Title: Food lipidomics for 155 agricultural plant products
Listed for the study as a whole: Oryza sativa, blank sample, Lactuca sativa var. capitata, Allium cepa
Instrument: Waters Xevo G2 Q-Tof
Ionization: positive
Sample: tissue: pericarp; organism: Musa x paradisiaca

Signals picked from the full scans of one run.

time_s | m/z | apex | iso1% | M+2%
174 | 602.448 | 5.3e2 | - | -
174 | 439.377 | 5.2e2 | - | -
174 | 362.291 | 3.9e2 | - | -
174 | 665.483 | 3.8e2 | - | -
174 | 712.489 | 3.7e2 | - | -
174 | 343.359 | 4.9e2 | - | -
174 | 630.412 | 3.0e2 | - | -
174 | 169.139 | 2.9e2 | - | -
175 | 170.131 | 9.2e2 | - | -
175 | 391.285 | 1.0e3 | - | -
175 | 199.172 | 5.0e2 | - | -
175 | 213.189 | 3.5e2 | - | -
175 | 439.364 | 3.2e2 | - | -
176 | 190.953 | 1.3e3 | - | -
176 | 429.377 | 2.9e2 | - | -
176 | 190.965 | 3.1e2 | - | -
176 | 1066.904 | 3.1e2 | - | -
177 | 188.959 | 9.5e2 | - | -
177 | 1066.581 | 3.5e2 | - | -
177 | 169.133 | 3.9e2 | - | -
177 | 142.122 | 2.7e2 | - | -
177 | 601.406 | 5.2e2 | - | -
177 | 171.153 | 4.1e2 | - | -
177 | 553.380 | 4.2e2 | - | -
177 | 591.403 | 4.1e2 | - | -
177 | 561.409 | 3.2e2 | - | -
178 | 427.357 | 4.4e2 | - | -
178 | 624.442 | 3.6e2 | 52 | -
178 | 608.440 | 3.6e2 | - | -
178 | 381.297 | 3.1e2 | - | -
178 | 638.466 | 4.4e2 | 63 | -
178 | 279.163 | 6.8e2 | - | -
178 | 666.490 | 5.6e2 | - | -
178 | 359.311 | 4.6e2 | - | -
178 | 567.406 | 5.4e2 | - | -
178 | 665.486 | 3.5e2 | - | -
178 | 566.455 | 3.3e2 | - | -
179 | 188.955 | 1.2e3 | - | -
179 | 599.391 | 7.9e2 | - | -
179 | 1143.802 | 7.3e2 | - | -
179 | 129.106 | 3.5e2 | - | -
179 | 460.415 | 6.3e2 | - | -
179 | 592.454 | 3.9e2 | - | -
179 | 602.426 | 3.3e2 | - | -
180 | 429.372 | 4.7e2 | - | -
180 | 447.377 | 2.8e2 | - | -
180 | 171.153 | 5.2e2 | - | -
180 | 445.367 | 5.1e2 | - | -
180 | 567.393 | 4.6e2 | - | -
180 | 624.453 | 4.0e2 | - | -
180 | 583.405 | 1.8e3 | 60 | -
180 | 446.379 | 7.1e2 | - | -
180 | 427.352 | 6.5e2 | - | -
180 | 566.381 | 6.2e2 | - | -
180 | 607.427 | 3.2e2 | - | -
180 | 427.362 | 5.6e2 | - | -
180 | 445.357 | 5.1e2 | - | -
181 | 328.330 | 4.1e2 | - | -
181 | 311.316 | 4.9e2 | - | -
182 | 169.132 | 3.3e2 | - | -
182 | 422.335 | 2.8e2 | - | -
184 | 603.418 | 1.1e3 | - | -
184 | 171.149 | 6.0e2 | - | -
185 | 603.427 | 1.1e3 | - | -
185 | 524.397 | 4.8e2 | - | -
186 | 436.344 | 1.4e3 | - | -
186 | 150.032 | 6.9e2 | - | -
186 | 415.358 | 1.5e3 | 43 | -
186 | 191.071 | 1.5e3 | - | -
186 | 429.239 | 8.4e2 | 20 | -
186 | 478.362 | 4.2e2 | - | -
186 | 479.364 | 3.2e2 | - | -
187 | 422.328 | 1.1e3 | - | -
187 | 449.337 | 8.6e2 | - | -
187 | 437.344 | 7.2e2 | - | -
187 | 803.552 | 6.5e2 | - | -
187 | 169.137 | 3.4e2 | - | -
187 | 397.289 | 3.2e2 | - | -
187 | 394.292 | 2.9e2 | - | -
188 | 170.127 | 1.0e3 | - | -
188 | 568.420 | 9.5e2 | - | -
188 | 798.586 | 6.5e2 | - | -
188 | 369.349 | 5.4e2 | - | -
188 | 414.259 | 4.3e2 | - | -
188 | 414.281 | 3.8e2 | - | -
189 | 567.423 | 1.5e3 | 39 | -
189 | 586.441 | 1.1e3 | - | -
189 | 736.500 | 1.5e3 | - | -
189 | 147.929 | 7.9e2 | - | -
189 | 798.571 | 7.0e2 | - | -
189 | 714.501 | 3.7e2 | - | -
189 | 147.066 | 3.1e2 | - | -
190 | 1171.846 | 1.6e3 | - | -
190 | 428.366 | 1.1e3 | - | -
190 | 259.190 | 6.1e2 | - | -
190 | 429.367 | 5.5e2 | - | -
190 | 372.311 | 4.1e2 | - | -
190 | 128.108 | 4.0e2 | - | -
190 | 301.238 | 3.6e2 | - | -
190 | 393.350 | 3.6e2 | - | -
